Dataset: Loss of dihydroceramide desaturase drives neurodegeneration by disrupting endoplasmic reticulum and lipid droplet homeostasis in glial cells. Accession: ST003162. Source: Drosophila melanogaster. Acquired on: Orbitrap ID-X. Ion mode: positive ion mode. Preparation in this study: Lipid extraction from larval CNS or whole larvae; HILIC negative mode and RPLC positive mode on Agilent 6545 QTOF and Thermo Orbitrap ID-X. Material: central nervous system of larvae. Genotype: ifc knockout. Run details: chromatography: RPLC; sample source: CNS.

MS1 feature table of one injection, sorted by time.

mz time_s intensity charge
632.492 852 4.3e4 -
738.507 853 2.3e5 1
924.646 855 4.0e4 -
803.243 855 2.8e5 1
817.259 855 6.6e4 1
860.421 855 8.4e4 -
612.163 855 7.5e4 1
684.458 856 2.8e5 1
521.456 856 1.1e5 1
706.439 856 9.7e4 -
838.439 856 5.5e4 1
763.596 856 3.8e4 1
882.403 857 7.3e4 1
444.332 857 5.0e4 -
749.580 857 4.7e4 1
707.533 857 3.9e4 -
636.450 857 4.5e4 1
1077.442 858 6.4e4 -
936.653 858 4.6e4 -
1071.426 858 4.3e4 -
532.384 858 8.4e4 -
488.358 858 7.0e4 -
880.500 858 9.3e4 -
707.443 858 3.9e4 -
922.637 859 6.6e4 -
1056.463 859 4.8e4 -
494.493 861 2.7e5 -
658.498 861 2.2e5 -
532.384 862 1.2e5 -
488.358 862 1.0e5 -
444.332 862 6.8e4 -
719.465 862 4.6e4 1
736.632 862 4.5e4 1
833.458 862 1.4e5 1
460.269 862 1.3e5 1
530.348 862 1.2e5 -
495.497 862 9.8e4 1
692.522 862 8.5e4 1
855.440 862 7.8e4 1
1395.016 862 7.2e4 1
528.411 862 7.0e4 -
812.625 862 7.0e4 -
959.461 862 6.5e4 -
722.617 862 5.6e4 1
679.476 863 1.8e5 1
811.476 863 6.4e4 1
937.479 863 5.3e4 1
1024.404 863 4.0e4 -
804.476 863 2.5e5 1
980.440 863 1.1e5 1
861.632 863 6.0e4 1
659.501 863 4.5e4 -
799.464 863 4.4e4 1
889.454 863 4.4e4 -
996.406 863 3.8e4 1
877.422 863 4.8e4 -
847.617 864 6.6e4 1
710.490 864 4.3e4 1
805.570 864 2.9e5 1
958.458 864 1.7e5 -
936.476 864 1.1e5 -
502.316 864 5.1e4 -
826.458 864 4.9e4 1
760.469 864 3.9e4 -
813.628 864 3.8e4 -
798.460 865 9.1e4 -
1002.421 865 5.7e4 1
820.443 865 4.8e4 1
738.528 866 1.8e5 1
766.557 866 4.4e4 1
549.488 867 1.2e5 1
780.542 867 7.5e4 -
756.586 867 7.0e4 1
742.583 867 6.2e4 1
721.501 867 4.9e4 -
998.463 867 4.6e4 1
743.483 867 5.2e4 1
279.093 867 4.4e4 -
954.499 868 1.5e5 1
863.513 868 8.4e4 1
722.505 868 4.7e4 -
840.506 868 4.3e4 1
976.481 868 8.4e4 -
846.523 868 5.3e4 1
908.613 869 5.5e4 -
857.674 869 4.1e4 1
932.517 869 4.0e4 -
512.504 870 6.5e4 -
800.591 870 1.5e5 1
843.658 870 5.3e4 -
369.306 870 8.4e4 2
814.607 871 1.4e5 1
1444.037 871 7.1e4 1
776.599 871 8.1e4 1
1059.494 871 7.1e4 1
909.422 871 6.2e4 -
789.611 871 1.5e5 1
905.512 871 1.3e5 1
906.606 872 3.0e5 1
732.455 872 2.9e5 1
886.437 872 2.4e5 1
1375.974 872 1.5e5 1
1186.780 872 6.3e4 -
885.537 872 6.2e4 -
794.425 872 5.6e4 1
924.384 872 5.4e4 1
899.497 872 5.1e4 -
1397.955 872 4.3e4 1
948.653 872 4.2e4 1
962.669 872 4.2e4 -
547.472 872 2.9e5 1
775.596 872 1.7e5 -
908.419 872 1.6e5 -
864.455 872 1.4e5 1
645.476 872 9.4e4 -
772.443 872 8.2e4 1
952.383 872 6.0e4 -
1062.400 872 5.3e4 -
902.404 872 5.2e4 -
1081.476 872 5.2e4 -
726.446 872 4.6e4 -
1290.947 872 4.6e4 -
800.442 872 3.8e4 -
930.400 873 8.3e4 1
817.433 873 7.4e4 1
1289.944 873 6.2e4 -
645.978 874 8.2e4 -
470.420 874 6.9e4 -
504.445 876 1.5e5 1
462.845 876 4.8e4 -
471.340 876 3.8e4 -
546.491 877 2.8e5 1
560.507 877 1.8e5 1
531.430 877 6.9e4 -
440.358 877 5.9e4 -
836.594 877 5.6e4 -
700.427 877 4.8e4 -
532.476 877 4.8e4 -
804.489 877 4.2e4 -
575.504 878 1.5e5 -
1226.806 878 2.2e5 1
764.543 879 2.5e5 1
660.489 879 1.1e5 -
615.360 879 2.3e5 -
949.280 879 5.8e4 -
603.477 879 8.6e4 -
580.468 880 2.8e5 -
745.318 880 1.2e5 -
572.437 880 8.9e4 -
513.397 881 3.0e5 1
273.188 881 1.5e5 -
572.364 881 1.3e5 -
662.475 881 2.9e5 -
562.450 881 2.3e5 -
1218.891 881 1.8e5 1
621.377 881 1.6e5 -
616.363 881 1.1e5 -
927.299 881 1.1e5 -
577.441 881 2.4e5 -
729.354 881 2.0e5 -
645.523 881 1.7e5 -
768.598 881 1.2e5 1
641.492 881 1.0e5 -
905.317 881 7.1e4 -
1316.927 882 2.6e5 -
556.389 882 1.8e5 -
660.559 882 9.7e4 -
639.371 882 8.6e4 -
1101.765 882 2.2e5 1
1318.933 882 1.2e5 -
563.453 882 1.1e5 -
630.512 882 6.6e4 -
647.547 882 3.0e5 -
611.348 882 1.3e5 -
1066.814 882 1.2e5 -
363.220 882 8.2e4 -
1338.910 882 7.1e4 -
638.367 883 2.1e5 -
618.537 883 2.0e5 -
962.492 883 8.3e4 -
632.553 883 1.6e5 -
531.471 883 8.5e4 -
1111.870 883 7.0e4 -
1317.930 884 2.3e5 -
831.585 884 2.2e5 1
683.347 884 1.5e5 -
556.399 884 1.1e5 -
830.492 884 1.6e5 -
773.317 884 1.4e5 -
767.300 884 1.3e5 -
752.339 884 1.3e5 -
440.358 884 8.0e4 -
603.476 884 7.6e4 -
954.500 884 6.0e4 -
571.361 884 1.6e5 -
698.556 885 1.1e5 -
253.239 885 9.2e4 -
779.539 885 5.5e4 -
352.935 885 7.4e4 -
887.648 885 6.2e4 -
